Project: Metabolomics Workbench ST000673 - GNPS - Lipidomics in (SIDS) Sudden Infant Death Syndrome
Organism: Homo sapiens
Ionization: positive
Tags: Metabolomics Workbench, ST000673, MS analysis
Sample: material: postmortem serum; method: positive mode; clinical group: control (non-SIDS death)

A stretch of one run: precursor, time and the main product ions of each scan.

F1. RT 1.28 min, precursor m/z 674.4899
674.489 100 / 614.181 46 / 616.174 17 / 503.304 4 / 555.172 3 / 657.480 3 / 133.086 2 / 665.974 2 / 657.382 2 / 177.113 2 / 159.137 1

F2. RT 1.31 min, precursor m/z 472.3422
455.240 100 / 472.342 73 / 119.086 30 / 263.125 6 / 431.165 5 / 133.064 4 / 397.202 3 / 187.096 3

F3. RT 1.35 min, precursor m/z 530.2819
530.285 100 / 389.268 54 / 100.114 13 / 88.113 7 / 203.180 4 / 330.278 3 / 119.088 3 / 103.041 3 / 513.281 3 / 281.242 2 / 157.051 2 / 59.063 2 / 388.047 2 / 415.200 2 / 431.184 2

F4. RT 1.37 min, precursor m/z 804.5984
804.604 100 / 769.508 16 / 787.577 4 / 513.345 3 / 526.349 3 / 787.522 2 / 159.136 2 / 541.377 2 / 427.271 2 / 711.476 1 / 683.442 1 / 542.327 1 / 257.178 1 / 173.148 1 / 217.178 1 / 599.425 1 / 115.113 1 / 161.113 1 / 576.339 1 / 539.358 1 / 229.155 1 / 203.163 1 / 171.099 1 / 744.467 1 / 117.092 1

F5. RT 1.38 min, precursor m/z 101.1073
101.109 100 / 59.064 51 / 84.091 16 / 56.061 13 / 60.047 11 / 55.062 6 / 55.054 2

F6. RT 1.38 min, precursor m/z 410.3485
393.321 100 / 239.148 98 / 410.350 65 / 133.085 26 / 89.061 23 / 350.168 19 / 267.163 12 / 268.166 11 / 177.109 10 / 350.193 9 / 195.124 8 / 318.188 8 / 339.228 7 / 349.170 6 / 328.190 5 / 393.103 5 / 309.101 5 / 286.185 4 / 151.094 4 / 357.294 4 / 199.211 4 / 317.251 3

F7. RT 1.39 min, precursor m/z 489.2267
489.227 100 / 59.063 37 / 472.284 28 / 416.212 13 / 392.348 6 / 119.086 5 / 120.090 5 / 105.069 4 / 415.214 3 / 317.185 2 / 187.095 2 / 119.047 2 / 133.070 2 / 412.164 1 / 409.367 1 / 370.140 1

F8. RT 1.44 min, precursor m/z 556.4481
556.440 100 / 521.419 42 / 371.226 34 / 539.427 19 / 503.409 11 / 133.086 7 / 177.111 5 / 391.357 4 / 89.061 3 / 379.284 3 / 485.399 2 / 405.372 2 / 467.387 2 / 343.264 2 / 327.200 2 / 375.359 2 / 415.284 2 / 221.140 1

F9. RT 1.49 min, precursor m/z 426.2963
426.301 100 / 367.194 76 / 88.113 64 / 370.253 12 / 100.113 11 / 409.330 7 / 368.197 6 / 314.184 5 / 74.098 5 / 391.327 5 / 373.311 5 / 88.077 3 / 409.300 3 / 299.162 3 / 391.311 3 / 355.225 3 / 85.031 3 / 267.157 3 / 102.128 3 / 391.269 2

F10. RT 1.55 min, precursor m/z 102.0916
60.048 100 / 102.093 81 / 60.084 11 / 58.069 7 / 74.098 6

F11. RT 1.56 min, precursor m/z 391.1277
149.023 100 / 320.070 80 / 391.133 79 / 279.162 10 / 308.212 9 / 121.028 9 / 167.028 6 / 356.966 4 / 113.132 3 / 331.225 3

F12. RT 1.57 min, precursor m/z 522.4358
184.072 100 / 522.432 73 / 505.406 30 / 145.122 24 / 73.067 18 / 504.342 8 / 217.179 8 / 289.235 7

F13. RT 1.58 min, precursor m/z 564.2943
547.265 100 / 564.300 74 / 413.196 27 / 119.085 23 / 279.122 14 / 133.066 12 / 339.245 11 / 529.422 11 / 88.112 10 / 547.326 6 / 340.256 4 / 491.159 3

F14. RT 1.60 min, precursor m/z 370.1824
219.174 100 / 370.185 62 / 157.100 38 / 227.126 23 / 203.145 14 / 142.078 11 / 148.087 6 / 121.063 6 / 353.262 6 / 133.065 5 / 149.094 4 / 203.106 4 / 353.210 4 / 164.015 4 / 136.021 3 / 165.091 3 / 335.290 3

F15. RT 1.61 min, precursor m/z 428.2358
368.197 100 / 428.234 40 / 59.063 21 / 367.193 15 / 88.114 8 / 100.112 7 / 411.274 6 / 393.298 6 / 267.171 5 / 191.037 4

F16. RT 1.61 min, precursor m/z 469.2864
284.178 100 / 283.175 94 / 452.367 52 / 133.085 28 / 89.061 22 / 469.291 15 / 177.111 15 / 100.114 11 / 134.089 10 / 178.116 8 / 433.367 6 / 195.120 5 / 90.065 4 / 239.150 3

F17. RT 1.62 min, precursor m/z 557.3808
372.231 100 / 371.228 63 / 540.420 33 / 133.085 31 / 557.375 28 / 89.060 15 / 177.112 14 / 134.089 8 / 522.419 6 / 178.113 5 / 327.203 4 / 328.200 4 / 59.063 4 / 283.175 4 / 221.139 3

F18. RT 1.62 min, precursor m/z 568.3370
568.336 100 / 509.267 60 / 551.296 5 / 184.073 4 / 371.227 3 / 146.984 3 / 104.107 3

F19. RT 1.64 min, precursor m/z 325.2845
325.285 100 / 208.170 31 / 308.258 19 / 180.171 11 / 88.113 9 / 307.265 6 / 226.183 5 / 163.146 4 / 224.102 4 / 124.115 4 / 109.102 3 / 240.169 3 / 84.080 3 / 265.158 3 / 307.231 3 / 224.173 3 / 133.064 2 / 280.104 2 / 198.187 2 / 193.127 2 / 55.057 2 / 127.086 1 / 282.183 1 / 121.100 1 / 59.064 1 / 99.084 1 / 226.170 1

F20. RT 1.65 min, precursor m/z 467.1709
467.173 100 / 432.363 4 / 449.387 4 / 414.355 3 / 450.381 2 / 407.198 2 / 390.343 2 / 418.326 1 / 133.064 1 / 450.370 1

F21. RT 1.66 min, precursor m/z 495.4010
495.400 100 / 436.175 87 / 478.216 71 / 229.000 50 / 441.365 32 / 230.009 27 / 183.040 24 / 478.312 15 / 477.182 15 / 459.387 15 / 435.194 15 / 477.396 14 / 460.323 13 / 435.170 13 / 380.104 12 / 454.194 11 / 375.185 10 / 271.050 10 / 477.409 10 / 88.113 9 / 343.190 8 / 379.106 7 / 184.042 6 / 459.401 6 / 165.033 6 / 454.156 6 / 436.293 6 / 197.158 5

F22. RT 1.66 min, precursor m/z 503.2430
503.242 100 / 486.316 25 / 59.066 9 / 459.170 8 / 119.084 6 / 105.069 5 / 406.360 4 / 297.073 4 / 444.264 4 / 133.065 4 / 249.111 3 / 88.116 3 / 444.284 3 / 460.252 3 / 416.212 3 / 343.192 2 / 293.100 2 / 399.201 2 / 383.181 2 / 486.284 1 / 107.080 1 / 134.105 1 / 292.238 1 / 121.062 1 / 105.078 1 / 104.105 1 / 88.108 1

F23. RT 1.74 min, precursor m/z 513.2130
457.150 100 / 513.211 58 / 250.982 14 / 328.205 4 / 496.395 4

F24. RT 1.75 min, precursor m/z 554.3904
496.338 100 / 554.395 20 / 184.073 16 / 537.414 10 / 457.151 9 / 501.384 9 / 478.327 9 / 498.100 9 / 513.208 6 / 513.228 5 / 239.156 5 / 513.289 4 / 457.209 4 / 457.184 3 / 59.063 3 / 355.074 3

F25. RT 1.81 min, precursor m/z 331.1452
235.147 100 / 220.124 67 / 331.148 24 / 314.146 18 / 149.025 13 / 91.055 10 / 313.134 8 / 281.108 7 / 92.058 7 / 205.098 5 / 150.027 5 / 223.149 5 / 237.163 4 / 252.992 4 / 98.984 3 / 206.087 3

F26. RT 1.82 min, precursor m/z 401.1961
401.197 100 / 319.191 16 / 341.187 15 / 343.197 3 / 85.032 2 / 281.171 2 / 359.190 1 / 384.219 1 / 384.353 1 / 360.221 1 / 59.062 1 / 300.160 1 / 343.178 1

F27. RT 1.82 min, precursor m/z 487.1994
487.200 100 / 219.054 10 / 353.126 8 / 470.263 1 / 157.074 1

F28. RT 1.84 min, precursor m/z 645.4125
645.413 100 / 365.188 11 / 305.215 8 / 460.287 5 / 560.317 4 / 304.220 3 / 585.453 3 / 365.152 3 / 544.330 2 / 613.438 2 / 365.219 2 / 586.286 2 / 459.292 2 / 459.267 1 / 133.087 1 / 609.312 1 / 341.190 1 / 585.294 1 / 585.369 1 / 115.088 1 / 177.114 1 / 609.348 1 / 364.138 1 / 585.474 1 / 134.081 1

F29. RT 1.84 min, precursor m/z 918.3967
918.396 100 / 638.156 69 / 594.171 7 / 656.171 6 / 521.139 3

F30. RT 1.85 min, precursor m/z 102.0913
60.048 100 / 102.093 88 / 60.084 14 / 58.067 11 / 74.099 8

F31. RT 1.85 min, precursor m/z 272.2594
254.246 100 / 272.258 86 / 255.229 22 / 219.208 14 / 237.214 6 / 86.060 6 / 254.209 5 / 163.146 5 / 237.175 5 / 100.075 4 / 83.084 4 / 255.125 4 / 255.144 4 / 137.131 3 / 135.118 3 / 57.072 3

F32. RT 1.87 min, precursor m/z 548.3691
531.271 100 / 119.085 28 / 548.363 25 / 397.200 10 / 184.072 10 / 263.127 9 / 133.063 6 / 489.234 6 / 411.178 5 / 307.114 4

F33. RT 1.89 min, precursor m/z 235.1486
220.123 100 / 205.098 33 / 179.105 18 / 57.073 10 / 189.066 8 / 190.077 8 / 219.117 7 / 218.118 6 / 174.081 5 / 123.042 3

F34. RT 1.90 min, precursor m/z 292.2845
275.257 100 / 107.071 78 / 89.062 36 / 292.283 29 / 257.176 13 / 71.089 7 / 250.122 4 / 274.215 3 / 57.076 3

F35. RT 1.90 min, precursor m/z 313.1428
149.023 100 / 313.143 55 / 91.055 54 / 205.084 32 / 235.146 15 / 220.127 8 / 296.218 4

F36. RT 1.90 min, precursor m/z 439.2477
319.193 100 / 439.247 64 / 379.215 18 / 263.126 7 / 135.080 6 / 207.100 5 / 320.195 5 / 133.063 4 / 119.086 3 / 161.133 3

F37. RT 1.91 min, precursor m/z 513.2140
457.150 100 / 513.213 35

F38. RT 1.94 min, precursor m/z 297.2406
297.240 100 / 280.260 13 / 281.051 12 / 248.985 6 / 150.028 4 / 255.171 3 / 280.168 2 / 149.024 2 / 256.263 2 / 206.089 2 / 151.149 2 / 255.149 1 / 59.064 1 / 101.115 1 / 214.155 1 / 88.074 1 / 83.088 1 / 84.083 1 / 70.067 1 / 214.127 1 / 210.149 1 / 210.161 1 / 205.010 1 / 149.033 1

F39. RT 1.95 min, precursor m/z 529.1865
529.186 100 / 473.127 69 / 329.204 10 / 330.211 10 / 512.411 7 / 328.197 6 / 327.204 3 / 89.064 3 / 485.196 3 / 133.086 3 / 488.204 3 / 492.333 3 / 177.108 3 / 104.107 2 / 135.089 2 / 473.164 2

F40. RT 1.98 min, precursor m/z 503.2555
503.257 100 / 447.193 69 / 313.118 32 / 382.179 12 / 229.003 9 / 283.112 7 / 257.051 6 / 175.014 6 / 435.155 6 / 369.179 5 / 486.283 5 / 171.114 5 / 231.170 5 / 369.198 4 / 133.064 4 / 83.050 3 / 88.114 3 / 486.306 2 / 119.089 2 / 379.107 2 / 133.104 2

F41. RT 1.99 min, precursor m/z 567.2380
567.239 100 / 526.243 16 / 59.063 10 / 447.282 5 / 525.257 3 / 514.415 3 / 184.065 3 / 549.448 2 / 119.087 1

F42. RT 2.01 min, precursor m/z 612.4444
577.483 100 / 595.490 70 / 612.451 67 / 559.472 24 / 550.302 23 / 511.363 22 / 553.255 18 / 510.350 16 / 391.358 15 / 473.265 13 / 435.351 12 / 487.056 12 / 463.370 11 / 104.108 11 / 375.366 9 / 511.197 8 / 595.336 8 / 279.239 8 / 511.347 8 / 405.370 8 / 559.451 7 / 553.276 7 / 541.460 7 / 417.349 7 / 100.114 7 / 552.298 6 / 532.332 6 / 357.361 5

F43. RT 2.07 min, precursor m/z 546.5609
529.234 100 / 395.187 52 / 417.152 44 / 529.318 40 / 463.243 37 / 335.166 24 / 113.102 14 / 529.358 10 / 184.075 6 / 125.106 5

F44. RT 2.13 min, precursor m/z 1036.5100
531.273 100 / 548.300 42 / 1036.507 35 / 397.201 6 / 119.085 4

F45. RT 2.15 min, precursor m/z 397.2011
296.197 100 / 397.201 66 / 119.085 33 / 295.194 33 / 356.220 16 / 263.128 8 / 337.224 5 / 355.216 4

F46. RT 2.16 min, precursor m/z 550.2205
382.183 100 / 533.278 92 / 533.189 38 / 119.086 28 / 231.174 27 / 120.089 16 / 161.095 8 / 399.206 7 / 133.064 6 / 264.130 6 / 413.185 5 / 532.276 5 / 175.112 5 / 263.128 5 / 398.205 4 / 265.135 4 / 134.067 3 / 412.182 3

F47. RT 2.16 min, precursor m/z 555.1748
555.173 100 / 404.165 24

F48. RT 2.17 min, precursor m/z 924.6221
394.351 100 / 377.326 65 / 195.122 35 / 924.621 25 / 531.272 5 / 554.261 3 / 668.243 3

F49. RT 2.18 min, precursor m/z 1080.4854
531.273 100 / 532.277 77 / 533.281 44 / 548.301 40 / 549.303 32 / 1080.487 18 / 550.306 17 / 397.200 7 / 119.086 6 / 398.204 4 / 411.179 4

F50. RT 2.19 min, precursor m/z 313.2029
295.194 100 / 149.022 35 / 91.055 20 / 313.207 11 / 205.085 9

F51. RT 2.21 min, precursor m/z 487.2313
487.237 100 / 235.109 29 / 281.070 21 / 217.098 13 / 151.051 5 / 427.238 2 / 197.008 2 / 133.040 2 / 135.115 1 / 149.036 1 / 295.193 1 / 431.158 1 / 225.060 1
